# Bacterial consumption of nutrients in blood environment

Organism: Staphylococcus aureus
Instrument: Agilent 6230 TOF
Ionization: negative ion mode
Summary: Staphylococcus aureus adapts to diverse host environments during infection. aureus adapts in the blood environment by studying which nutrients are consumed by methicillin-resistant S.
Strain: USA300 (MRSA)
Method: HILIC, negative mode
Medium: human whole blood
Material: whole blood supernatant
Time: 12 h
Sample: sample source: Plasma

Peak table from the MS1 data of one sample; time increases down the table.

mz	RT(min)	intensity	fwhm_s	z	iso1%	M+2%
298.032	2.47	9.7e3	22	-	-	-
250.058	2.47	9.6e3	14	-	-	-
751.358	2.47	8.2e3	19	-	-	-
398.122	2.47	7.7e3	6	-	-	-
219.962	2.47	7.6e3	4	-	-	-
432.858	2.47	7.5e3	10	-	-	-
391.873	2.47	7.4e3	60	-	-	-
118.996	2.47	6.9e3	9	-	-	-
1092.052	2.47	6.8e3	75	-	-	-
122.976	2.47	6.6e3	18	-	-	-
521.212	2.49	2.9e4	4	-	-	-
512.825	2.49	2.8e4	16	-	-	-
493.181	2.49	2.7e4	5	-	-	-
750.775	2.49	2.5e4	45	-	-	-
757.484	2.49	2.1e4	23	1	62	-
363.121	2.49	2.0e4	21	-	-	-
265.145	2.49	2.0e4	28	-	-	-
334.883	2.49	2.0e4	20	-	-	-
1025.668	2.49	1.8e4	24	-	-	-
481.167	2.49	1.8e4	27	1	34	-
502.154	2.49	1.8e4	15	-	-	-
451.184	2.49	1.7e4	19	-	-	-
192.954	2.49	1.7e4	17	-	-	-
266.971	2.49	1.7e4	10	-	-	-
111.003	2.49	1.6e4	36	-	-	-
646.790	2.49	1.6e4	27	-	-	-
848.750	2.49	1.6e4	34	-	-	-
366.962	2.49	1.6e4	19	-	-	-
197.893	2.49	1.4e4	22	-	-	-
381.110	2.49	1.3e4	19	-	-	-
421.141	2.49	1.3e4	21	-	-	-
526.832	2.49	1.3e4	25	-	-	-
278.017	2.49	1.2e4	13	-	-	-
94.980	2.49	1.2e4	20	-	-	-
565.124	2.49	1.2e4	19	-	-	-
467.154	2.49	1.2e4	28	-	-	-
436.281	2.49	1.1e4	8	-	-	-
548.815	2.49	1.1e4	44	-	-	-
318.888	2.49	1.0e4	7	-	-	-
622.258	2.49	9.9e3	13	-	-	-
559.198	2.49	9.9e3	20	-	-	-
668.793	2.49	9.7e3	12	-	-	-
568.268	2.49	9.4e3	19	-	-	-
516.188	2.49	9.3e3	24	-	-	-
509.202	2.49	9.0e3	18	-	-	-
267.057	2.49	8.6e3	27	-	-	-
553.094	2.49	8.4e3	14	-	-	-
239.056	2.49	8.3e3	6	-	-	-
418.072	2.49	8.3e3	26	-	-	-
679.809	2.49	8.2e3	31	-	-	-
513.167	2.49	8.1e3	15	-	-	-
643.105	2.49	7.9e3	14	-	-	-
627.087	2.49	6.9e3	31	-	-	-
568.148	2.49	6.6e3	8	-	-	-
728.793	2.50	2.9e4	21	-	-	-
152.992	2.50	2.6e4	26	-	-	-
534.253	2.50	1.7e4	8	-	-	-
256.914	2.50	1.3e4	24	-	-	-
334.070	2.50	1.0e4	19	-	-	-
379.096	2.50	9.2e3	20	-	-	-
183.000	2.50	9.0e3	18	-	-	-
1013.658	2.50	7.4e3	21	-	-	-
632.807	2.50	6.6e3	8	-	-	-
550.104	2.50	6.6e3	12	-	-	-
272.996	2.50	6.2e3	5	-	-	-
749.351	2.52	2.1e4	19	1	45	-
452.108	2.52	1.4e4	14	-	-	-
312.056	2.52	1.3e4	15	-	-	-
414.874	2.52	9.3e3	19	-	-	-
763.368	2.52	9.0e3	16	-	-	-
524.274	2.52	7.1e3	8	-	-	-
306.935	2.52	6.9e3	6	-	-	-
735.336	2.54	3.0e4	17	1	40	25
225.057	2.54	2.5e4	9	-	-	-
268.987	2.54	2.2e4	33	-	-	-
264.951	2.54	2.0e4	12	-	-	-
610.799	2.54	1.4e4	14	-	-	-
612.287	2.54	7.7e3	37	-	-	-
744.769	2.54	7.1e3	20	-	-	-
509.081	2.54	6.6e3	13	-	-	-
452.182	2.54	6.5e3	6	-	-	-
284.045	2.54	6.2e3	14	-	-	-
619.826	2.54	6.1e3	13	-	-	-
439.174	2.55	3.0e4	24	1	26	-
480.307	2.55	2.8e4	10	1	32	-
721.321	2.55	2.4e4	19	1	43	25
500.275	2.55	1.5e4	11	-	-	-
428.858	2.55	1.2e4	36	-	-	-
707.309	2.55	1.2e4	18	1	45	-
796.222	2.55	9.8e3	11	-	-	-
600.268	2.55	9.4e3	12	-	-	-
494.190	2.55	8.4e3	10	-	-	-
698.249	2.55	6.6e3	7	-	-	-
992.172	2.55	6.2e3	7	-	-	-
598.258	2.57	3.0e4	12	1	34	-
774.240	2.57	1.5e4	11	-	-	-
696.232	2.57	1.0e4	12	-	-	-
676.263	2.57	8.7e3	11	-	-	-
1012.139	2.57	8.3e3	10	-	-	-
914.164	2.57	7.9e3	11	-	-	-
1014.152	2.57	7.4e3	10	-	-	-
1112.129	2.57	6.5e3	7	-	-	-
507.175	2.59	1.6e4	8	-	-	-
894.197	2.59	1.1e4	10	-	-	-
635.168	2.59	1.1e4	16	-	-	-
816.189	2.59	6.1e3	7	-	-	-
478.290	2.60	2.6e4	11	1	33	-
794.207	2.60	1.4e4	12	-	-	-
772.225	2.60	1.2e4	11	-	-	-
753.236	2.60	1.0e4	16	-	-	-
391.979	2.60	9.0e3	15	-	-	-
892.181	2.60	7.9e3	9	-	-	-
486.149	2.60	7.9e3	12	-	-	-
1110.117	2.60	6.6e3	6	-	-	-
208.017	2.60	6.6e3	17	-	-	-
379.089	2.60	6.6e3	19	-	-	-
990.159	2.60	5.9e3	7	-	-	-
729.873	2.62	9.7e3	16	-	-	-
674.250	2.62	8.7e3	11	-	-	-
609.917	2.62	7.9e3	14	-	-	-
733.145	2.62	7.7e3	11	-	-	-
537.215	2.62	6.5e3	6	-	-	-
489.961	2.62	5.9e3	8	-	-	-
522.220	2.64	1.1e4	21	-	-	-
511.940	2.65	2.1e4	17	-	-	-
413.963	2.65	1.7e4	17	-	-	-
504.150	2.65	8.2e3	12	-	-	-
476.275	2.67	2.6e4	13	-	-	-
142.928	2.67	2.3e4	105	-	-	-
133.939	2.67	2.1e4	10	-	-	-
197.026	2.67	1.5e4	10	-	-	-
631.897	2.67	1.3e4	16	-	-	-
477.249	2.67	1.2e4	7	-	-	-
316.001	2.67	9.8e3	8	-	-	-
770.209	2.67	9.7e3	10	-	-	-
890.164	2.67	8.2e3	10	-	-	-
792.190	2.67	7.8e3	6	-	-	-
648.234	2.67	7.7e3	9	-	-	-
243.023	2.67	7.4e3	5	-	-	-
1010.125	2.67	6.8e3	6	-	-	-
239.058	2.67	6.1e3	4	-	-	-
232.936	2.69	1.1e4	9	-	-	-
592.238	2.69	9.1e3	14	-	-	-
672.233	2.69	7.9e3	9	-	-	-
536.227	2.69	6.7e3	13	-	-	-
452.276	2.70	2.3e4	11	1	28	-
212.962	2.70	1.9e4	6	-	-	-
746.209	2.70	8.4e3	12	-	-	-
866.165	2.70	6.6e3	8	-	-	-
265.032	2.72	8.9e3	19	-	-	-
768.189	2.72	7.3e3	8	-	-	-
243.027	2.74	7.2e3	26	-	-	-
235.992	2.74	7.0e3	13	-	-	-
597.157	2.75	2.0e4	19	1	30	-
400.910	2.75	6.0e3	34	-	-	-
719.205	2.77	9.8e3	12	-	-	-
373.055	2.77	8.8e3	15	-	-	-
166.987	2.77	7.2e3	12	-	-	-
643.208	2.77	6.3e3	13	-	-	-
628.290	2.77	6.1e3	14	-	-	-
533.920	2.77	6.0e3	17	-	-	-
450.842	2.77	5.9e3	31	-	-	-
439.088	2.79	1.5e4	27	-	-	-
254.985	2.79	1.4e4	12	-	-	-
839.164	2.79	1.3e4	14	-	-	-
352.961	2.79	8.8e3	14	-	-	-
516.196	2.79	8.5e3	11	-	-	-
741.187	2.79	8.3e3	13	-	-	-
587.255	2.79	7.8e3	17	-	-	-
394.103	2.79	6.6e3	8	-	-	-
937.138	2.79	6.4e3	12	-	-	-
302.012	2.80	8.1e3	12	-	-	-
135.026	2.82	3.0e4	43	-	-	-
667.305	2.82	2.4e4	13	1	38	21
401.127	2.82	1.8e4	12	-	-	-
653.290	2.82	1.2e4	15	-	-	-
573.062	2.82	1.1e4	14	-	-	-
447.202	2.82	9.1e3	14	-	-	-
302.017	2.82	8.7e3	12	-	-	-
212.018	2.82	7.8e3	8	-	-	-
195.939	2.82	6.7e3	13	-	-	-
806.986	2.82	5.9e3	38	-	-	-
652.798	2.84	2.9e4	48	-	-	-
681.320	2.84	2.0e4	11	1	48	24
476.220	2.84	1.8e4	9	-	-	-
378.240	2.84	1.4e4	10	-	-	-
418.116	2.84	1.3e4	13	-	-	-
671.038	2.84	1.1e4	13	-	-	-
252.999	2.84	1.0e4	6	-	-	-
477.231	2.84	8.8e3	5	-	-	-
695.335	2.84	8.5e3	13	-	-	-
502.161	2.84	8.4e3	7	-	-	-
516.203	2.84	7.9e3	9	-	-	-
511.059	2.84	7.0e3	10	-	-	-
437.054	2.84	6.8e3	9	-	-	-
549.104	2.84	5.9e3	10	-	-	-
339.077	2.85	1.1e4	8	-	-	-
530.222	2.85	7.1e3	16	-	-	-
204.980	2.87	9.2e3	22	-	-	-
294.920	2.89	1.3e4	7	-	-	-
